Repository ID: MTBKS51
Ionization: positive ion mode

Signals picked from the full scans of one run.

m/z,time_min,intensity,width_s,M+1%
186.955,0.09,3.9e1,4,-
186.953,0.15,3.7e1,9,-
130.004,0.17,3.2e1,4,-
145.925,0.19,3.1e1,3,-
128.952,0.20,4.6e1,4,-
145.929,0.30,3.1e1,9,-
130.006,0.33,3.3e1,28,-
118.941,0.40,3.6e1,19,-
186.955,0.43,3.3e1,13,-
186.951,0.49,3.6e1,4,-
145.930,0.49,3.1e1,4,-
143.957,0.57,4.2e1,18,-
128.949,0.58,6.0e1,29,-
117.933,0.58,4.0e1,28,-
118.941,0.61,3.0e1,6,-
129.136,0.69,6.4e1,5,-
231.908,0.69,3.0e1,3,-
151.032,0.71,1.5e2,3,-
312.912,0.71,1.5e2,3,-
524.895,0.71,1.0e2,3,-
542.872,0.71,8.4e1,3,-
100.022,0.71,7.8e1,4,-
314.911,0.71,7.0e1,3,-
386.908,0.71,6.6e1,4,-
265.925,0.71,6.6e1,3,-
241.995,0.71,5.3e1,3,-
644.857,0.71,5.2e1,3,-
770.814,0.71,4.9e1,3,-
132.997,0.71,4.6e1,4,-
130.015,0.71,4.4e1,4,-
544.857,0.71,4.0e1,4,-
152.035,0.71,3.8e1,3,-
105.962,0.71,3.0e1,4,-
153.948,0.71,2.8e1,4,-
656.844,0.72,1.5e2,3,-
268.942,0.72,1.5e2,3,-
202.967,0.72,1.5e2,4,-
654.845,0.72,1.4e2,3,61
540.867,0.72,1.4e2,4,55
410.912,0.72,1.3e2,4,-
383.917,0.72,1.2e2,3,-
427.891,0.72,1.1e2,3,-
398.896,0.72,1.1e2,4,-
411.916,0.72,8.9e1,3,-
263.929,0.72,8.5e1,3,-
110.264,0.72,7.6e1,3,-
385.915,0.72,7.5e1,3,-
670.820,0.72,7.4e1,3,-
269.942,0.72,7.4e1,4,-
671.826,0.72,7.3e1,3,-
270.941,0.72,7.2e1,3,-
672.820,0.72,7.0e1,2,-
328.889,0.72,6.6e1,3,-
105.002,0.72,6.4e1,4,-
224.903,0.72,6.0e1,4,-
149.952,0.72,5.6e1,5,-
298.936,0.72,5.6e1,3,-
110.310,0.72,5.4e1,3,-
444.862,0.72,4.7e1,3,-
527.886,0.72,4.5e1,3,-
900.778,0.72,4.5e1,2,-
557.846,0.72,4.4e1,3,-
151.950,0.72,4.2e1,4,-
686.793,0.72,4.1e1,3,-
242.903,0.72,4.0e1,3,-
512.878,0.72,3.9e1,3,-
496.891,0.72,3.9e1,2,-
156.011,0.72,3.0e1,4,-
183.960,0.73,1.5e2,4,-
201.972,0.73,1.3e2,3,-
184.959,0.73,1.2e2,4,20
214.910,0.73,1.2e2,3,-
428.890,0.73,1.1e2,4,-
239.960,0.73,7.7e1,4,-
123.039,0.73,6.8e1,4,-
222.902,0.73,6.5e1,3,-
296.937,0.73,6.4e1,4,-
149.950,0.73,6.1e1,4,-
226.984,0.73,5.7e1,2,-
255.932,0.73,5.0e1,5,-
267.925,0.73,4.9e1,4,-
682.804,0.73,4.4e1,3,-
226.898,0.73,3.3e1,3,-
209.006,0.77,1.2e2,2,-
526.746,0.78,9.1e1,2,-
291.845,0.79,1.6e2,3,-
294.838,0.79,1.6e2,3,-
207.889,0.79,8.8e1,2,-
1027.460,0.79,8.8e1,3,-
784.575,0.80,1.4e2,4,-
184.069,0.84,1.4e2,3,-
139.913,0.84,1.4e2,2,-
133.057,0.84,8.9e1,3,-
105.110,0.85,1.1e2,4,-
104.355,0.85,9.2e1,2,-
104.400,0.85,5.5e1,2,-
120.064,0.85,4.3e1,3,-
102.052,0.86,7.3e1,3,-
214.055,0.86,7.2e1,3,-
159.072,0.87,8.8e1,3,-
219.021,0.87,6.6e1,5,-
455.103,0.89,6.4e1,3,-
442.954,0.89,3.1e1,4,-
605.005,0.90,5.9e1,7,-
301.035,0.90,5.4e1,5,-
203.144,0.92,5.5e1,5,-
145.047,0.93,1.4e2,3,-
448.153,0.93,1.3e2,2,-
739.145,0.93,9.9e1,3,-
263.081,0.93,9.2e1,7,-
396.039,0.93,9.1e1,3,-
1201.224,0.93,8.8e1,2,-
163.057,0.93,8.8e1,3,-
106.047,0.93,6.0e1,3,-
249.035,0.93,5.7e1,5,-
542.061,0.93,5.4e1,2,-
189.034,0.93,5.2e1,4,-
129.016,0.93,5.0e1,3,-
115.036,0.93,5.0e1,3,-
157.012,0.93,4.5e1,6,-
544.115,0.93,4.1e1,2,-
134.045,0.93,3.7e1,4,-
513.116,0.93,2.8e1,4,-
482.093,0.94,1.3e2,2,-
177.036,0.94,1.3e2,2,-
141.015,0.94,1.2e2,3,-
495.006,0.94,1.1e2,4,-
124.036,0.94,1.0e2,2,-
196.045,0.94,9.6e1,3,-
358.091,0.94,6.7e1,2,-
335.067,0.94,2.8e1,4,-
230.984,0.95,6.6e1,10,-
174.886,0.96,4.1e1,4,-
332.124,0.97,3.4e1,4,-
277.023,0.98,9.0e1,6,-
118.084,0.98,7.4e1,5,-
435.945,1.00,6.3e1,4,-
318.033,1.03,1.0e2,24,-
435.940,1.06,4.8e1,8,-
332.989,1.14,5.3e1,6,-
158.957,1.14,5.3e1,7,-
346.040,1.14,3.7e1,5,-
310.083,1.15,8.0e1,4,-
193.927,1.15,3.5e1,2,-
705.067,1.17,3.5e1,6,-
233.054,1.18,3.7e1,9,-
158.961,1.18,4.0e1,5,-
157.013,1.21,3.1e1,9,-
129.016,1.21,2.9e1,5,-
177.034,1.22,6.5e1,4,-
141.016,1.23,5.1e1,5,-
229.946,1.23,4.9e1,4,-
124.037,1.23,6.5e1,3,8
256.078,1.23,6.4e1,3,-
130.963,1.24,3.3e1,8,-
118.083,1.30,1.6e2,3,9
277.024,1.31,8.0e1,5,-
302.129,1.31,3.3e1,3,-
333.996,1.34,7.1e1,24,-
186.959,1.34,2.8e1,11,-
157.999,1.35,4.2e1,25,-
128.950,1.36,4.5e1,24,-
413.949,1.36,3.0e1,10,-
141.956,1.39,1.2e2,71,-
304.032,1.39,3.0e1,3,-
263.006,1.40,3.0e1,4,-
150.054,1.43,7.7e1,6,-
360.994,1.43,3.7e1,5,-
133.029,1.44,4.7e1,7,-
705.067,1.45,5.8e1,11,-
346.040,1.45,4.5e1,8,-
362.001,1.45,3.4e1,5,-
976.189,1.45,3.3e1,6,-
340.072,1.46,7.9e1,8,-
233.054,1.47,1.4e2,7,-
615.158,1.47,5.5e1,8,22
308.513,1.47,4.7e1,5,-
974.186,1.48,1.0e2,6,41
162.019,1.48,8.5e1,8,-
311.093,1.48,5.5e1,5,-
128.948,1.48,4.0e1,15,-
413.957,1.48,3.0e1,7,-
158.960,1.49,7.5e1,15,-
291.065,1.49,2.8e1,3,-
158.956,1.51,6.5e1,7,-
482.098,1.51,8.3e1,8,26
664.102,1.52,7.8e1,9,32
158.002,1.52,3.9e1,3,-
428.031,1.53,3.3e1,6,-
524.043,1.54,3.2e1,3,-
360.041,1.56,3.0e1,5,-
196.042,1.59,3.6e1,6,-
129.015,1.59,2.9e1,8,-
413.952,1.60,6.1e1,9,-
358.094,1.60,2.9e1,5,-
334.996,1.60,2.9e1,7,-
415.950,1.61,2.8e1,7,25
360.030,1.62,4.8e1,7,-
397.979,1.62,3.8e1,9,-
639.108,1.63,3.2e1,4,-
